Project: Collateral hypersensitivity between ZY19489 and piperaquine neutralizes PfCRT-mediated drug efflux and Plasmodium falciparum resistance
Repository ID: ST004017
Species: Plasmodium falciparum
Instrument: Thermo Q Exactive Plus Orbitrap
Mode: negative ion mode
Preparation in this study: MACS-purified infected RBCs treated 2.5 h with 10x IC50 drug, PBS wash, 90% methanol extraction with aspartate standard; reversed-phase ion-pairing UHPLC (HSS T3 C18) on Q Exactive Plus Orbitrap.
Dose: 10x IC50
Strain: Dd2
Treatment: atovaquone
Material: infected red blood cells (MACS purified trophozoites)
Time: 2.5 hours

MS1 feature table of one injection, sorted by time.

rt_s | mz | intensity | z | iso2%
1226 | 612.570 | 7.3e4 | - | -
1226 | 398.275 | 7.0e4 | - | -
1226 | 413.104 | 4.2e5 | 1 | -
1226 | 446.292 | 3.2e5 | 1 | -
1226 | 434.256 | 2.0e5 | - | -
1226 | 277.229 | 2.0e5 | - | -
1226 | 386.271 | 1.2e5 | - | -
1226 | 473.125 | 1.0e5 | - | -
1227 | 268.156 | 8.8e4 | - | -
1227 | 330.266 | 8.5e4 | - | -
1227 | 509.324 | 8.0e4 | - | -
1227 | 355.269 | 7.9e4 | - | -
1227 | 401.303 | 6.4e5 | 1 | -
1227 | 266.213 | 6.3e5 | 1 | -
1227 | 407.281 | 3.4e5 | 1 | 43
1227 | 302.190 | 2.5e5 | - | -
1227 | 347.211 | 1.8e5 | - | -
1227 | 467.302 | 1.4e5 | - | -
1227 | 257.213 | 1.2e5 | - | -
1227 | 492.334 | 1.0e5 | - | -
1227 | 473.279 | 9.3e4 | - | -
1227 | 304.187 | 8.2e4 | - | -
1227 | 386.211 | 8.0e4 | - | -
1227 | 347.229 | 7.7e4 | - | -
1228 | 371.256 | 7.0e5 | - | -
1228 | 537.428 | 3.1e5 | 1 | -
1228 | 345.232 | 1.8e5 | - | -
1228 | 373.264 | 9.7e4 | - | -
1228 | 388.282 | 8.4e4 | - | -
1228 | 313.222 | 7.1e4 | - | -
1229 | 376.233 | 5.0e5 | 1 | -
1229 | 424.271 | 4.1e5 | 1 | -
1229 | 309.255 | 2.8e5 | - | -
1229 | 375.236 | 2.5e5 | - | -
1229 | 426.243 | 1.9e5 | - | -
1229 | 481.365 | 1.2e5 | - | -
1229 | 444.309 | 1.0e5 | - | -
1229 | 399.360 | 8.7e4 | - | -
1229 | 624.497 | 8.4e4 | - | -
1229 | 471.300 | 7.0e4 | - | -
1229 | 439.274 | 7.2e5 | 1 | 29
1229 | 375.266 | 7.0e5 | 1 | -
1229 | 272.223 | 6.6e5 | 1 | -
1229 | 403.297 | 2.8e5 | 1 | -
1229 | 466.293 | 2.1e5 | - | -
1229 | 308.200 | 1.6e5 | - | -
1229 | 505.329 | 1.2e5 | - | -
1229 | 401.266 | 1.1e5 | - | -
1229 | 474.263 | 1.1e5 | - | -
1229 | 486.392 | 9.3e4 | - | -
1229 | 398.311 | 7.3e4 | - | -
1230 | 416.277 | 3.2e5 | - | -
1230 | 383.329 | 1.5e5 | - | -
1230 | 401.282 | 1.1e5 | - | -
1230 | 461.303 | 3.7e5 | 1 | -
1230 | 390.261 | 1.3e5 | - | -
1230 | 529.348 | 1.3e5 | - | -
1230 | 459.300 | 9.6e4 | - | -
1230 | 416.266 | 9.1e4 | - | -
1230 | 382.280 | 8.1e4 | - | -
1230 | 372.296 | 8.0e4 | - | -
1231 | 491.313 | 1.1e5 | - | -
1231 | 346.224 | 9.1e4 | - | -
1232 | 334.239 | 6.3e5 | 1 | -
1232 | 437.339 | 3.1e5 | 1 | -
1232 | 360.219 | 1.7e5 | - | -
1232 | 277.181 | 1.3e5 | - | -
1232 | 407.269 | 1.0e5 | - | -
1232 | 630.561 | 9.3e4 | - | -
1232 | 410.303 | 8.9e4 | - | -
1232 | 305.176 | 1.9e5 | - | -
1232 | 444.390 | 7.6e4 | - | -
1232 | 419.256 | 7.0e4 | - | -
1233 | 398.256 | 2.3e5 | - | -
1233 | 445.321 | 1.4e5 | - | -
1233 | 398.275 | 9.7e4 | - | -
1233 | 442.338 | 8.6e4 | - | -
1233 | 384.232 | 7.1e4 | - | -
1233 | 455.423 | 5.1e5 | 1 | -
1233 | 416.302 | 1.8e5 | - | -
1233 | 466.318 | 7.5e4 | - | -
1234 | 262.182 | 4.2e5 | 1 | -
1234 | 466.366 | 3.2e5 | 1 | -
1234 | 422.292 | 3.0e5 | 1 | 17
1234 | 333.232 | 2.1e5 | - | -
1234 | 554.455 | 1.4e5 | - | -
1234 | 297.255 | 1.3e5 | - | -
1234 | 257.166 | 1.1e5 | - | -
1234 | 525.428 | 1.0e5 | - | -
1234 | 544.470 | 7.6e4 | - | -
1235 | 307.159 | 4.7e5 | - | -
1235 | 375.243 | 3.6e5 | - | -
1235 | 408.259 | 1.3e5 | - | -
1235 | 436.319 | 8.7e4 | - | -
1236 | 465.334 | 4.7e5 | 1 | -
1236 | 385.272 | 3.9e5 | 1 | -
1236 | 339.266 | 2.5e5 | 1 | -
1236 | 441.290 | 1.6e5 | - | -
1236 | 377.240 | 1.0e5 | - | -
1236 | 457.329 | 1.0e5 | - | -
1236 | 417.298 | 1.0e5 | - | -
1236 | 372.232 | 8.7e4 | - | -
1236 | 407.263 | 8.1e4 | - | -
1236 | 381.313 | 7.9e4 | - | -
1236 | 442.293 | 7.7e4 | - | -
1236 | 465.298 | 6.2e5 | 1 | -
1236 | 420.277 | 4.3e5 | 1 | -
1236 | 336.255 | 3.8e5 | 1 | -
1236 | 469.402 | 3.4e5 | 1 | -
1236 | 298.239 | 2.3e5 | - | -
1236 | 494.397 | 1.8e5 | - | -
1236 | 482.313 | 1.3e5 | - | -
1236 | 443.313 | 1.2e5 | - | -
1236 | 414.334 | 1.1e5 | - | -
1236 | 364.262 | 1.0e5 | - | -
1236 | 458.269 | 9.5e4 | - | -
1236 | 324.255 | 9.2e4 | - | -
1236 | 441.253 | 8.7e4 | - | -
1236 | 375.279 | 8.3e4 | - | -
1236 | 508.413 | 8.3e4 | - | -
1236 | 694.958 | 8.1e4 | - | -
1236 | 360.255 | 7.6e4 | - | -
1236 | 468.309 | 7.6e4 | - | -
1236 | 422.311 | 7.4e4 | - | -
1237 | 422.340 | 2.9e5 | 1 | -
1237 | 315.255 | 1.2e5 | - | -
1238 | 284.268 | 3.5e5 | - | -
1238 | 335.212 | 2.4e5 | - | -
1238 | 345.282 | 1.7e5 | - | -
1238 | 257.213 | 8.8e4 | - | -
1238 | 337.209 | 7.0e4 | - | -
1238 | 297.153 | 5.0e5 | 1 | -
1238 | 554.528 | 3.1e5 | 1 | -
1238 | 405.313 | 2.0e5 | 1 | -
1238 | 495.454 | 1.3e5 | - | -
1238 | 380.293 | 8.7e4 | - | -
1239 | 440.258 | 5.7e5 | 1 | 34
1239 | 467.277 | 2.1e5 | - | -
1239 | 333.227 | 1.6e5 | - | -
1239 | 352.214 | 8.9e4 | - | -
1239 | 453.290 | 7.7e4 | - | -
1239 | 483.381 | 7.2e4 | - | -
1239 | 456.253 | 6.9e4 | - | -
1240 | 368.245 | 5.2e5 | 1 | -
1240 | 464.303 | 4.1e5 | 1 | -
1240 | 374.235 | 2.4e5 | 1 | -
1240 | 491.350 | 1.4e5 | - | -
1240 | 410.365 | 8.2e4 | - | -
1240 | 423.288 | 2.7e5 | 1 | -
1240 | 254.177 | 2.2e5 | - | -
1240 | 363.266 | 1.5e5 | - | -
1240 | 372.276 | 1.4e5 | - | -
1240 | 267.197 | 9.8e4 | - | -
1240 | 295.240 | 7.5e4 | - | -
1240 | 429.277 | 7.5e4 | - | -
1240 | 540.475 | 7.3e4 | - | -
1241 | 254.249 | 2.5e5 | - | -
1241 | 429.326 | 1.3e5 | - | -
1241 | 393.350 | 6.3e5 | 1 | -
1241 | 397.308 | 6.0e5 | 1 | -
1241 | 425.339 | 5.5e5 | 1 | -
1241 | 378.230 | 4.4e5 | 1 | -
1241 | 407.292 | 3.9e5 | 1 | -
1241 | 475.319 | 2.5e5 | 1 | -
1241 | 493.329 | 2.3e5 | 1 | -
1241 | 408.240 | 1.5e5 | - | -
1241 | 313.182 | 1.4e5 | - | -
1241 | 303.238 | 1.1e5 | - | -
1241 | 469.285 | 9.9e4 | - | -
1241 | 373.264 | 8.9e4 | - | -
1242 | 433.308 | 6.0e5 | 1 | -
1242 | 392.282 | 7.4e4 | - | -
1243 | 401.259 | 1.4e5 | - | -
1243 | 362.271 | 2.8e5 | 1 | -
1243 | 437.376 | 1.2e5 | - | -
1243 | 334.203 | 8.8e4 | - | -
1243 | 552.475 | 7.1e4 | - | -
1243 | 352.323 | 6.9e4 | - | -
1244 | 305.176 | 4.8e5 | 1 | -
1244 | 446.275 | 3.2e5 | 1 | -
1244 | 484.413 | 2.8e5 | 1 | -
1244 | 398.292 | 2.4e5 | 1 | 73
1244 | 366.266 | 2.0e5 | - | -
1244 | 445.279 | 1.5e5 | - | -
1244 | 400.308 | 1.1e5 | - | -
1244 | 269.224 | 1.0e5 | - | -
1244 | 345.240 | 9.7e4 | - | -
1244 | 358.240 | 8.4e4 | - | -
1244 | 374.247 | 7.3e4 | - | -
1244 | 460.308 | 5.1e5 | 1 | -
1244 | 328.286 | 2.2e5 | - | -
1244 | 290.177 | 1.3e5 | - | -
1244 | 399.360 | 1.2e5 | - | -
1244 | 492.407 | 1.2e5 | - | -
1244 | 466.293 | 8.5e4 | - | -
1244 | 436.263 | 8.0e4 | - | -
1244 | 425.275 | 7.8e4 | - | -
1244 | 477.371 | 7.4e4 | - | -
1244 | 382.276 | 7.3e4 | - | -
1245 | 439.274 | 2.6e5 | 1 | 29
1245 | 479.314 | 2.5e5 | 1 | -
1245 | 441.407 | 2.1e5 | - | -
1245 | 535.376 | 1.0e5 | - | -
1245 | 263.166 | 9.5e4 | - | -
1245 | 426.287 | 7.8e4 | - | -
1245 | 389.282 | 1.7e5 | 1 | -
1245 | 433.357 | 1.6e5 | - | -
1245 | 369.313 | 1.2e5 | - | -
1245 | 507.345 | 9.8e4 | - | -
1245 | 299.223 | 9.1e4 | - | -
1245 | 468.345 | 8.2e4 | - | -
1245 | 397.381 | 7.4e4 | - | -
1246 | 467.386 | 1.4e5 | - | -
1246 | 346.261 | 1.2e5 | - | -
1247 | 390.339 | 1.6e5 | - | -
1247 | 453.290 | 8.7e4 | - | -
1247 | 407.270 | 7.2e4 | - | -
1247 | 433.249 | 7.0e4 | - | -
1248 | 271.228 | 5.8e5 | 1 | -
1248 | 477.334 | 3.1e5 | 1 | -
1248 | 256.192 | 2.0e5 | - | -
1248 | 344.224 | 1.6e5 | - | -
1248 | 365.318 | 9.4e4 | - | -
1248 | 323.235 | 2.6e5 | 1 | -
1248 | 420.361 | 2.0e5 | 1 | -
1248 | 676.164 | 1.4e5 | 1 | -
1248 | 648.169 | 1.0e5 | - | -
1248 | 460.248 | 8.2e4 | - | -
1248 | 524.444 | 8.1e4 | - | -
1248 | 433.321 | 8.0e4 | - | -
1248 | 454.330 | 7.2e4 | - | -
1249 | 428.258 | 4.0e5 | 1 | 37
1249 | 452.303 | 3.6e5 | 1 | -
1249 | 401.303 | 3.5e5 | 1 | -
1249 | 438.287 | 2.8e5 | 1 | -
1249 | 455.277 | 1.1e5 | - | -
1249 | 331.240 | 9.2e4 | - | -
1249 | 474.263 | 7.1e4 | - | -
1249 | 382.297 | 7.1e4 | - | -
1250 | 451.355 | 1.8e5 | 1 | -
1250 | 424.344 | 6.1e5 | 1 | -
1250 | 392.245 | 2.2e5 | 1 | -
1250 | 329.246 | 1.2e5 | - | -
1250 | 332.260 | 9.8e4 | - | -
1250 | 556.434 | 9.2e4 | - | -
1250 | 261.198 | 7.2e4 | - | -
1251 | 498.429 | 2.1e5 | 1 | -
1251 | 440.314 | 1.9e5 | - | -
1251 | 457.285 | 1.4e5 | - | -
1251 | 367.297 | 1.3e5 | - | -
1251 | 393.313 | 1.3e5 | - | -
1251 | 403.238 | 1.2e5 | - | -
1251 | 400.271 | 9.3e4 | - | -
1251 | 428.322 | 8.4e4 | - | -
1251 | 519.345 | 8.4e4 | - | -
1251 | 297.244 | 1.6e5 | - | -
1251 | 333.256 | 9.5e4 | - | -
1252 | 449.303 | 6.8e5 | 1 | -
1252 | 385.345 | 5.4e5 | 1 | -
1252 | 353.282 | 5.3e5 | 1 | -
1252 | 252.161 | 3.2e5 | - | -
1252 | 360.240 | 2.9e5 | 1 | -
1252 | 493.366 | 1.2e5 | - | -
1252 | 447.362 | 9.2e4 | - | -
1252 | 329.282 | 7.1e4 | - | -
1252 | 348.255 | 6.2e5 | 1 | -
1252 | 414.335 | 5.3e5 | 1 | -
1252 | 354.313 | 1.5e5 | - | -
1252 | 485.280 | 1.4e5 | - | -
1252 | 489.334 | 1.3e5 | - | -
1252 | 390.290 | 1.2e5 | - | -
1252 | 388.287 | 9.4e4 | - | -
1253 | 309.175 | 7.0e5 | 1 | -
1253 | 523.376 | 5.6e5 | 1 | -
1253 | 404.282 | 5.1e5 | 1 | -
1253 | 429.298 | 4.3e5 | 1 | -
1253 | 415.355 | 2.1e5 | 1 | -
1253 | 390.249 | 8.5e4 | - | -
1254 | 464.303 | 5.8e5 | 1 | -
1254 | 346.240 | 3.3e5 | 1 | -
1254 | 440.258 | 2.0e5 | 1 | 36
1254 | 272.224 | 1.3e5 | - | -
1254 | 372.232 | 8.8e4 | - | -
1254 | 388.227 | 7.7e4 | - | -
1254 | 450.287 | 2.8e5 | 1 | -
1254 | 361.264 | 1.8e5 | - | -
1254 | 325.287 | 1.0e5 | - | -
1254 | 362.248 | 8.9e4 | - | -
1254 | 381.350 | 7.1e4 | - | -
1255 | 357.277 | 4.9e5 | 1 | -
1255 | 441.371 | 3.1e5 | 1 | -
1255 | 426.243 | 9.8e4 | - | -
1255 | 447.337 | 7.1e4 | - | -
1255 | 346.203 | 7.1e4 | - | -
1256 | 430.282 | 3.5e5 | 1 | -
1256 | 452.339 | 2.4e5 | 1 | -
1256 | 414.287 | 1.5e5 | - | -
1257 | 279.164 | 4.3e5 | 1 | -
1257 | 379.298 | 1.6e5 | - | -
1257 | 357.241 | 3.6e5 | 1 | -
1257 | 262.182 | 1.4e5 | - | -
1257 | 361.272 | 1.2e5 | - | -
1257 | 431.305 | 1.0e5 | - | -
1257 | 473.360 | 8.7e4 | - | -
1258 | 419.293 | 4.8e5 | 1 | -
1258 | 411.360 | 1.9e5 | 1 | -
1258 | 469.438 | 1.0e5 | - | -
1258 | 451.392 | 7.1e4 | - | -
1258 | 413.376 | 3.6e5 | - | -
1258 | 379.261 | 2.8e5 | 1 | -
1258 | 439.283 | 2.0e5 | - | -
1258 | 372.255 | 1.1e5 | - | -
1258 | 279.197 | 9.4e4 | - | -
1258 | 287.235 | 7.5e4 | - | -
1258 | 475.393 | 6.9e4 | - | -
1259 | 481.329 | 3.7e5 | 1 | -
1259 | 547.359 | 1.9e5 | - | -
1259 | 546.363 | 1.0e5 | - | -
1259 | 497.397 | 7.6e4 | - | -
1260 | 397.308 | 5.5e5 | 1 | -
1260 | 337.287 | 4.2e5 | 1 | -
1260 | 376.250 | 2.2e5 | 1 | -
1260 | 459.301 | 1.4e5 | - | -
1260 | 373.264 | 1.2e5 | - | -
1260 | 582.523 | 1.1e5 | 1 | -
1260 | 458.269 | 7.0e4 | - | -
1260 | 383.293 | 2.5e5 | 1 | -
1260 | 421.381 | 2.3e5 | 1 | -
1260 | 389.246 | 1.9e5 | - | -
1260 | 466.366 | 1.8e5 | 1 | -
1260 | 569.232 | 1.0e5 | - | -
1260 | 364.233 | 8.8e4 | - | -
1260 | 428.350 | 7.7e4 | - | -
1261 | 258.208 | 4.0e5 | 1 | -
1261 | 309.219 | 3.1e5 | 1 | -
1261 | 293.188 | 2.6e5 | - | -
1261 | 279.233 | 2.6e5 | - | -
1261 | 471.300 | 1.8e5 | 1 | -
1261 | 410.292 | 1.1e5 | - | -
1261 | 430.330 | 9.2e4 | - | -
1261 | 350.282 | 8.4e4 | - | -
1261 | 435.324 | 1.4e5 | - | -
1261 | 258.150 | 8.4e4 | - | -
1262 | 485.280 | 1.9e5 | 1 | 35
1262 | 433.357 | 1.5e5 | 1 | 35
1262 | 404.301 | 8.8e4 | - | -
1262 | 439.319 | 4.2e5 | 1 | -
1262 | 484.348 | 1.2e5 | - | -
1262 | 283.228 | 9.7e4 | - | -
1262 | 397.381 | 8.2e4 | - | -
1262 | 512.298 | 8.2e4 | - | -
1262 | 439.391 | 7.6e4 | - | -
1262 | 521.360 | 7.4e4 | - | -
1263 | 334.240 | 6.2e5 | 1 | -
1263 | 464.303 | 5.3e5 | 1 | -
1263 | 353.201 | 3.6e5 | 1 | -
1263 | 401.339 | 3.2e5 | 1 | -
1263 | 376.323 | 3.1e5 | 1 | -
1263 | 440.258 | 3.0e5 | 1 | 37
1263 | 314.271 | 2.3e5 | 1 | -
1263 | 334.287 | 1.9e5 | - | -
1263 | 380.282 | 1.8e5 | 1 | -
1263 | 374.235 | 1.6e5 | - | -
1263 | 473.397 | 1.4e5 | 1 | -
1263 | 341.318 | 1.2e5 | - | -
1263 | 542.455 | 1.0e5 | - | -
1263 | 382.297 | 1.0e5 | - | -
1263 | 467.277 | 9.8e4 | - | -
1263 | 479.350 | 9.1e4 | - | -
1263 | 470.361 | 8.7e4 | - | -
1263 | 416.322 | 8.0e4 | - | -
1263 | 263.166 | 7.0e4 | - | -
1264 | 526.460 | 3.7e5 | 1 | -
1264 | 269.213 | 2.4e5 | 1 | -
1264 | 428.258 | 1.3e5 | - | -
1264 | 414.379 | 9.9e4 | - | -
1265 | 390.249 | 6.4e5 | 1 | 101
1265 | 354.266 | 5.3e5 | 1 | -
1265 | 455.350 | 3.3e5 | 1 | -
1265 | 424.392 | 3.0e5 | 1 | -
1265 | 452.387 | 2.4e5 | 1 | -
1265 | 452.303 | 2.2e5 | 1 | -
1265 | 469.329 | 1.3e5 | - | -
1265 | 366.227 | 1.1e5 | - | -
1265 | 359.256 | 6.0e5 | 1 | -
1265 | 360.219 | 3.5e5 | 1 | -
1265 | 389.252 | 3.1e5 | 1 | 32
1265 | 269.249 | 2.0e5 | 1 | -
1265 | 390.339 | 1.7e5 | - | -
1265 | 319.229 | 1.6e5 | - | -
1265 | 395.365 | 1.1e5 | - | -
1265 | 451.428 | 9.7e4 | - | -
1265 | 408.240 | 8.5e4 | - | -
1266 | 403.298 | 3.1e5 | - | -
1266 | 279.197 | 7.9e4 | - | -
1267 | 310.240 | 7.7e4 | - | -
1268 | 407.329 | 3.0e5 | 1 | -
1268 | 445.309 | 2.5e5 | 1 | -
1268 | 428.314 | 2.4e5 | 1 | -
1268 | 269.224 | 1.5e5 | - | -
